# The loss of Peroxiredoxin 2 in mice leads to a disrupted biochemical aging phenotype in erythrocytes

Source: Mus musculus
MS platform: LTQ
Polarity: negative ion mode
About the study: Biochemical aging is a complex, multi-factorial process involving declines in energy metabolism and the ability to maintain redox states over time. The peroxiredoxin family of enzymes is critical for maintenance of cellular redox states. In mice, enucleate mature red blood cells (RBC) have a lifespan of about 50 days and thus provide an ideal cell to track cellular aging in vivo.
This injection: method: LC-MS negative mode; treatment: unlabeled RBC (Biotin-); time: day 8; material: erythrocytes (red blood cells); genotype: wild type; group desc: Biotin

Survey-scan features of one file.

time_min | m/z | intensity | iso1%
5.11 | 554.3 | 3.6e3 | 49
5.11 | 325.5 | 2.8e3 | -
5.11 | 424.4 | 2.8e3 | -
5.11 | 352.6 | 2.6e3 | -
5.11 | 382.4 | 2.6e3 | -
5.11 | 262.4 | 1.9e3 | -
5.11 | 495.3 | 1.7e3 | -
5.11 | 805.5 | 1.7e3 | -
5.11 | 849.2 | 1.6e3 | -
5.12 | 343.1 | 5.8e3 | -
5.12 | 524.5 | 4.9e3 | -
5.12 | 361.1 | 4.0e3 | -
5.12 | 471.3 | 3.1e3 | -
5.12 | 442.6 | 2.9e3 | -
5.12 | 472.8 | 2.5e3 | -
5.12 | 247.2 | 2.3e3 | -
5.12 | 352.0 | 2.2e3 | -
5.12 | 348.2 | 2.2e3 | -
5.12 | 763.1 | 1.8e3 | -
5.12 | 577.5 | 1.6e3 | -
5.12 | 804.5 | 1.6e3 | -
5.12 | 568.3 | 1.5e3 | -
5.12 | 780.5 | 1.4e3 | -
5.13 | 353.3 | 1.2e4 | -
5.13 | 357.1 | 1.2e4 | -
5.13 | 776.4 | 2.7e3 | 51
5.13 | 454.3 | 2.5e3 | -
5.13 | 437.0 | 2.3e3 | -
5.13 | 455.5 | 1.8e3 | -
5.13 | 498.2 | 1.4e3 | -
5.14 | 242.4 | 6.0e3 | -
5.14 | 273.3 | 5.1e3 | -
5.14 | 396.5 | 3.1e3 | -
5.14 | 453.3 | 2.5e3 | -
5.14 | 583.5 | 1.8e3 | -
5.14 | 618.6 | 1.7e3 | -
5.14 | 482.4 | 1.7e3 | -
5.14 | 873.2 | 1.7e3 | -
5.14 | 264.3 | 7.9e3 | -
5.14 | 393.9 | 4.2e3 | -
5.14 | 350.3 | 3.4e3 | -
5.14 | 348.8 | 3.2e3 | -
5.14 | 481.0 | 1.7e3 | -
5.14 | 875.3 | 1.6e3 | -
5.14 | 469.1 | 1.5e3 | -
5.14 | 540.4 | 1.4e3 | -
5.15 | 390.0 | 1.2e4 | 32
5.15 | 370.9 | 1.0e4 | -
5.15 | 292.2 | 8.0e3 | -
5.15 | 336.1 | 3.9e3 | -
5.15 | 384.9 | 3.5e3 | -
5.15 | 392.9 | 3.4e3 | -
5.15 | 501.2 | 2.9e3 | -
5.15 | 712.4 | 1.9e3 | -
5.15 | 713.2 | 1.7e3 | -
5.16 | 338.4 | 1.1e4 | -
5.16 | 285.3 | 1.1e4 | -
5.16 | 389.4 | 6.4e3 | -
5.16 | 386.9 | 5.1e3 | -
5.16 | 834.1 | 3.3e3 | -
5.16 | 323.2 | 3.0e3 | -
5.16 | 903.0 | 2.2e3 | -
5.16 | 498.7 | 1.7e3 | -
5.16 | 422.5 | 1.6e3 | -
5.16 | 506.9 | 1.5e3 | -
5.16 | 109.2 | 1.3e4 | -
5.16 | 432.1 | 8.8e3 | -
5.16 | 884.0 | 4.5e3 | -
5.16 | 424.0 | 3.5e3 | -
5.16 | 428.3 | 3.5e3 | -
5.16 | 224.2 | 3.2e3 | -
5.16 | 258.3 | 2.8e3 | -
5.16 | 383.4 | 2.7e3 | -
5.16 | 531.1 | 2.5e3 | -
5.16 | 887.1 | 2.4e3 | -
5.16 | 562.8 | 1.9e3 | -
5.17 | 266.4 | 1.4e4 | -
5.17 | 291.2 | 1.0e4 | -
5.17 | 265.2 | 6.8e3 | -
5.17 | 414.3 | 4.9e3 | -
5.17 | 358.1 | 4.8e3 | -
5.17 | 726.3 | 4.3e3 | -
5.17 | 451.2 | 3.9e3 | -
5.17 | 502.6 | 2.9e3 | -
5.17 | 847.2 | 2.9e3 | -
5.17 | 861.2 | 1.9e3 | -
5.17 | 521.1 | 1.7e3 | -
5.17 | 579.7 | 1.5e3 | -
5.18 | 262.5 | 5.1e3 | -
5.18 | 727.4 | 3.8e3 | -
5.18 | 238.2 | 3.7e3 | -
5.18 | 487.4 | 3.1e3 | -
5.18 | 504.3 | 1.8e3 | -
5.18 | 593.6 | 1.7e3 | -
5.18 | 464.1 | 1.6e3 | -
5.18 | 585.2 | 1.6e3 | -
5.18 | 648.5 | 1.4e3 | -
5.19 | 290.2 | 1.4e4 | -
5.19 | 379.3 | 8.3e3 | -
5.19 | 756.3 | 5.1e3 | -
5.19 | 261.1 | 4.1e3 | -
5.19 | 794.2 | 3.9e3 | 60
5.19 | 288.1 | 3.5e3 | -
5.19 | 483.1 | 2.1e3 | -
5.19 | 802.4 | 1.6e3 | -
5.19 | 836.3 | 1.6e3 | -
5.19 | 468.4 | 1.6e3 | -
5.19 | 953.5 | 1.5e3 | -
5.19 | 305.2 | 1.1e4 | -
5.19 | 355.3 | 1.0e4 | -
5.19 | 430.1 | 7.1e3 | -
5.19 | 457.3 | 4.7e3 | -
5.19 | 513.3 | 2.8e3 | -
5.19 | 658.3 | 2.7e3 | -
5.19 | 505.5 | 2.5e3 | -
5.19 | 760.2 | 1.9e3 | -
5.19 | 453.9 | 1.9e3 | -
5.19 | 554.5 | 1.9e3 | -
5.19 | 698.2 | 1.6e3 | -
5.19 | 564.5 | 1.4e3 | -
5.20 | 356.2 | 4.2e3 | -
5.20 | 234.3 | 2.9e3 | -
5.20 | 449.8 | 2.4e3 | -
5.20 | 528.1 | 2.2e3 | -
5.20 | 876.1 | 2.1e3 | -
5.20 | 902.6 | 1.7e3 | -
5.21 | 223.2 | 8.2e3 | -
5.21 | 845.9 | 4.7e3 | -
5.21 | 391.4 | 3.7e3 | -
5.21 | 746.3 | 3.0e3 | -
5.21 | 663.7 | 2.2e3 | -
5.21 | 436.4 | 1.8e3 | -
5.21 | 766.6 | 1.7e3 | -
5.21 | 316.6 | 1.2e4 | -
5.21 | 770.2 | 8.1e3 | 47
5.21 | 678.2 | 6.6e3 | -
5.21 | 248.1 | 4.3e3 | -
5.21 | 425.4 | 4.1e3 | -
5.21 | 477.1 | 3.9e3 | -
5.21 | 344.2 | 3.7e3 | -
5.21 | 378.1 | 3.1e3 | -
5.21 | 495.3 | 2.1e3 | -
5.21 | 485.9 | 1.6e3 | -
5.21 | 567.4 | 1.6e3 | -
5.21 | 553.2 | 1.5e3 | -
5.22 | 320.5 | 1.1e4 | -
5.22 | 393.4 | 5.1e3 | -
5.22 | 156.3 | 4.9e3 | -
5.22 | 869.7 | 3.2e3 | -
5.22 | 848.2 | 2.8e3 | -
5.22 | 854.3 | 1.8e3 | -
5.23 | 515.7 | 7.3e3 | -
5.23 | 363.7 | 6.4e3 | -
5.23 | 441.4 | 5.5e3 | -
5.23 | 479.0 | 5.3e3 | -
5.23 | 526.3 | 4.4e3 | -
5.23 | 490.7 | 4.4e3 | -
5.23 | 174.2 | 4.4e3 | -
5.23 | 390.5 | 4.0e3 | -
5.23 | 485.3 | 3.1e3 | -
5.23 | 823.2 | 2.1e3 | -
5.23 | 542.0 | 1.8e3 | -
5.23 | 700.2 | 1.6e3 | -
5.24 | 322.5 | 1.3e4 | -
5.24 | 644.1 | 1.2e4 | -
5.24 | 438.3 | 8.5e3 | -
5.24 | 360.2 | 8.3e3 | -
5.24 | 321.4 | 7.7e3 | -
5.24 | 212.2 | 7.7e3 | -
5.24 | 370.3 | 7.3e3 | -
5.24 | 569.1 | 7.1e3 | -
5.24 | 654.3 | 6.7e3 | -
5.24 | 883.6 | 4.2e3 | -
5.24 | 650.2 | 3.2e3 | -
5.24 | 525.3 | 3.0e3 | -
5.24 | 610.4 | 2.7e3 | -
5.24 | 738.4 | 2.6e3 | -
5.24 | 521.2 | 1.4e3 | -
5.24 | 385.3 | 5.8e3 | -
5.24 | 354.4 | 5.7e3 | -
5.24 | 511.4 | 5.0e3 | -
5.24 | 478.3 | 4.8e3 | -
5.24 | 340.7 | 4.5e3 | -
5.24 | 220.3 | 4.2e3 | -
5.24 | 434.4 | 4.1e3 | -
5.24 | 644.8 | 2.1e3 | -
5.25 | 396.5 | 1.4e4 | -
5.25 | 289.2 | 1.4e4 | -
5.25 | 760.5 | 1.2e4 | -
5.25 | 444.3 | 1.1e4 | -
5.25 | 454.4 | 1.0e4 | -
5.25 | 327.3 | 9.0e3 | -
5.25 | 268.4 | 8.3e3 | -
5.25 | 401.1 | 7.5e3 | -
5.25 | 207.1 | 7.2e3 | -
5.25 | 448.8 | 7.1e3 | -
5.25 | 461.0 | 6.0e3 | -
5.25 | 120.2 | 5.8e3 | -
5.25 | 884.3 | 4.7e3 | 70
5.25 | 506.3 | 3.5e3 | -
5.25 | 523.1 | 2.2e3 | -
5.25 | 557.3 | 1.7e3 | -
5.26 | 464.7 | 1.2e4 | -
5.26 | 474.3 | 1.2e4 | -
5.26 | 262.2 | 1.1e4 | -
5.26 | 415.1 | 1.0e4 | -
5.26 | 443.3 | 9.4e3 | -
5.26 | 375.2 | 7.7e3 | -
5.26 | 324.5 | 5.6e3 | -
5.26 | 435.2 | 5.5e3 | -
5.26 | 771.1 | 5.3e3 | -
5.26 | 770.2 | 4.7e3 | -
5.26 | 100.2 | 4.4e3 | -
5.26 | 128.2 | 4.3e3 | -
5.26 | 490.0 | 3.7e3 | -
5.26 | 350.3 | 3.4e3 | -
5.26 | 491.6 | 3.0e3 | -
5.26 | 484.3 | 2.1e3 | -
5.26 | 464.4 | 1.4e4 | -
5.26 | 183.2 | 1.4e4 | -
5.26 | 359.8 | 9.3e3 | -
5.26 | 342.5 | 7.2e3 | -
5.26 | 407.1 | 6.5e3 | -
5.26 | 392.4 | 6.4e3 | -
5.26 | 337.5 | 5.4e3 | -
5.26 | 389.4 | 4.8e3 | -
5.26 | 352.4 | 4.5e3 | -
5.26 | 202.3 | 4.1e3 | -
5.26 | 450.4 | 4.1e3 | -
5.26 | 247.2 | 3.9e3 | -
5.26 | 483.4 | 2.9e3 | -
5.26 | 720.3 | 2.1e3 | -
5.26 | 661.5 | 1.7e3 | -
5.27 | 249.4 | 1.5e4 | -
5.27 | 300.4 | 1.1e4 | -
5.27 | 792.0 | 1.1e4 | -
5.27 | 228.4 | 1.1e4 | -
5.27 | 270.3 | 8.4e3 | -
5.27 | 197.2 | 7.1e3 | -
5.27 | 252.2 | 3.6e3 | -
5.27 | 436.7 | 3.2e3 | -
5.27 | 529.3 | 3.0e3 | -
5.27 | 668.3 | 2.8e3 | -
5.27 | 660.6 | 2.3e3 | -
5.27 | 586.3 | 2.2e3 | -
5.27 | 590.3 | 1.9e3 | -
5.28 | 253.3 | 1.4e4 | -
5.28 | 238.4 | 1.4e4 | -
5.28 | 307.2 | 1.2e4 | -
5.28 | 226.3 | 1.0e4 | -
5.28 | 432.4 | 9.7e3 | -
5.28 | 288.6 | 7.8e3 | -
5.28 | 441.3 | 7.4e3 | -
5.28 | 583.5 | 4.9e3 | -
5.28 | 670.1 | 3.4e3 | -
5.28 | 859.4 | 1.3e4 | -
5.28 | 858.4 | 1.2e4 | -
5.28 | 373.5 | 1.1e4 | -
5.28 | 231.1 | 1.1e4 | -
5.28 | 487.8 | 8.5e3 | -
5.28 | 618.0 | 8.3e3 | -
5.28 | 441.7 | 7.9e3 | -
5.28 | 498.2 | 7.8e3 | -
5.28 | 466.2 | 6.7e3 | -
5.28 | 490.8 | 6.5e3 | -
5.28 | 493.9 | 6.4e3 | -
5.28 | 290.4 | 5.9e3 | -
5.28 | 245.1 | 5.8e3 | -
5.28 | 196.1 | 5.2e3 | -
5.28 | 566.1 | 4.9e3 | -
5.28 | 236.2 | 4.8e3 | -
5.28 | 584.2 | 4.5e3 | -
5.28 | 784.7 | 3.1e3 | -
5.28 | 790.9 | 2.6e3 | -
5.29 | 793.1 | 1.4e4 | -
5.29 | 274.6 | 1.4e4 | -
5.29 | 114.2 | 1.4e4 | -
5.29 | 870.4 | 1.3e4 | -
5.29 | 540.6 | 1.3e4 | -
5.29 | 325.6 | 1.3e4 | -
5.29 | 449.3 | 1.3e4 | -
5.29 | 442.3 | 1.2e4 | -
5.29 | 424.6 | 1.1e4 | -
5.29 | 500.3 | 1.1e4 | -
5.29 | 884.0 | 1.1e4 | 64
5.29 | 561.6 | 1.1e4 | -
5.29 | 244.2 | 1.1e4 | -
5.29 | 497.5 | 1.1e4 | -
5.29 | 223.1 | 1.1e4 | -
5.29 | 846.3 | 9.3e3 | 63
5.29 | 116.2 | 9.3e3 | -
5.29 | 822.1 | 8.4e3 | -
5.29 | 237.2 | 8.3e3 | -
5.29 | 170.3 | 8.1e3 | -
5.29 | 485.9 | 7.9e3 | -
5.29 | 528.2 | 7.8e3 | -
5.29 | 596.0 | 7.5e3 | -
5.29 | 580.3 | 7.2e3 | -
5.29 | 469.4 | 5.1e3 | -
5.29 | 488.9 | 5.1e3 | -
5.29 | 264.2 | 4.8e3 | -
5.30 | 377.8 | 1.4e4 | -
5.30 | 439.4 | 1.3e4 | -
5.30 | 398.4 | 1.1e4 | -
5.30 | 201.2 | 1.1e4 | -
5.30 | 440.4 | 1.1e4 | -
5.30 | 380.0 | 1.1e4 | -
5.30 | 470.4 | 1.0e4 | -
5.30 | 472.4 | 9.8e3 | -
5.30 | 336.3 | 8.7e3 | -
5.30 | 496.6 | 8.2e3 | -
5.30 | 209.3 | 7.8e3 | -
5.30 | 515.4 | 7.4e3 | -
5.30 | 492.1 | 7.0e3 | -
5.30 | 362.3 | 6.2e3 | -
5.30 | 836.7 | 6.1e3 | -
5.30 | 680.9 | 5.8e3 | -
5.30 | 463.9 | 5.1e3 | -
5.30 | 861.2 | 4.4e3 | -
5.30 | 396.3 | 4.2e3 | -
5.30 | 773.0 | 3.5e3 | -
5.30 | 559.2 | 1.5e4 | -
5.30 | 462.3 | 1.1e4 | -
5.30 | 873.7 | 6.9e3 | -
5.30 | 532.1 | 6.9e3 | -
5.30 | 287.2 | 6.8e3 | -
5.31 | 713.6 | 8.8e3 | -
5.31 | 433.2 | 8.4e3 | -
5.31 | 547.2 | 8.0e3 | -
5.31 | 485.2 | 6.7e3 | -
5.31 | 737.4 | 6.1e3 | -
5.31 | 499.1 | 4.0e3 | -
5.32 | 456.3 | 1.4e4 | -
5.32 | 371.3 | 8.9e3 | -
5.32 | 448.5 | 8.4e3 | -
5.32 | 391.5 | 7.5e3 | -
5.32 | 110.3 | 4.9e3 | -
5.32 | 886.4 | 3.8e3 | -
5.32 | 435.4 | 3.5e3 | -
5.32 | 691.2 | 3.4e3 | -
5.32 | 570.5 | 3.4e3 | -
5.32 | 692.6 | 3.0e3 | -
5.32 | 695.2 | 2.8e3 | -
5.32 | 309.3 | 1.6e4 | -
5.32 | 638.4 | 1.5e4 | 29
5.32 | 233.2 | 9.6e3 | -
5.32 | 369.3 | 9.3e3 | -
5.32 | 389.1 | 8.5e3 | -
5.32 | 474.7 | 8.0e3 | -
5.32 | 503.3 | 7.3e3 | -
5.32 | 794.2 | 5.9e3 | -
5.32 | 537.2 | 4.6e3 | -
5.32 | 649.5 | 4.0e3 | -
5.32 | 514.3 | 2.3e3 | -
5.33 | 146.1 | 1.2e4 | -
5.33 | 449.4 | 8.2e3 | -
5.33 | 549.6 | 6.0e3 | -
5.33 | 408.4 | 5.0e3 | -
5.33 | 486.4 | 3.2e3 | -
5.34 | 134.3 | 1.6e4 | -
5.34 | 142.4 | 8.2e3 | -
5.34 | 530.0 | 7.9e3 | -
5.34 | 477.5 | 7.8e3 | -
5.34 | 517.4 | 7.2e3 | -
5.34 | 429.9 | 6.9e3 | -
5.34 | 650.4 | 6.1e3 | -
5.34 | 585.1 | 4.5e3 | -
5.34 | 652.4 | 4.4e3 | -
5.34 | 411.4 | 1.2e4 | -
5.34 | 380.6 | 1.1e4 | -
5.34 | 294.3 | 1.1e4 | -
5.34 | 820.0 | 1.0e4 | -
5.34 | 835.1 | 1.0e4 | -
5.34 | 470.3 | 9.7e3 | -
5.34 | 246.4 | 8.9e3 | -
5.34 | 322.4 | 8.6e3 | -
5.34 | 479.4 | 8.0e3 | -
5.34 | 453.5 | 7.6e3 | -
5.34 | 532.4 | 6.5e3 | -
5.34 | 617.3 | 6.1e3 | -
5.34 | 599.2 | 6.0e3 | -
5.34 | 466.7 | 5.9e3 | -
5.34 | 493.1 | 4.9e3 | -
5.34 | 701.9 | 4.5e3 | -
5.34 | 665.7 | 4.4e3 | -
5.34 | 620.3 | 3.7e3 | -
5.35 | 504.6 | 1.4e4 | -
5.35 | 520.4 | 1.3e4 | -
5.35 | 314.4 | 1.3e4 | -
5.35 | 131.2 | 1.3e4 | -
5.35 | 273.3 | 1.2e4 | -
5.35 | 551.8 | 9.6e3 | -
5.35 | 870.2 | 9.2e3 | -
5.35 | 562.5 | 8.1e3 | -
5.35 | 534.4 | 8.0e3 | -
5.35 | 530.9 | 7.8e3 | -
5.35 | 826.3 | 6.4e3 | -
5.35 | 536.5 | 6.1e3 | -
5.35 | 550.6 | 6.0e3 | -
5.35 | 862.2 | 5.6e3 | -
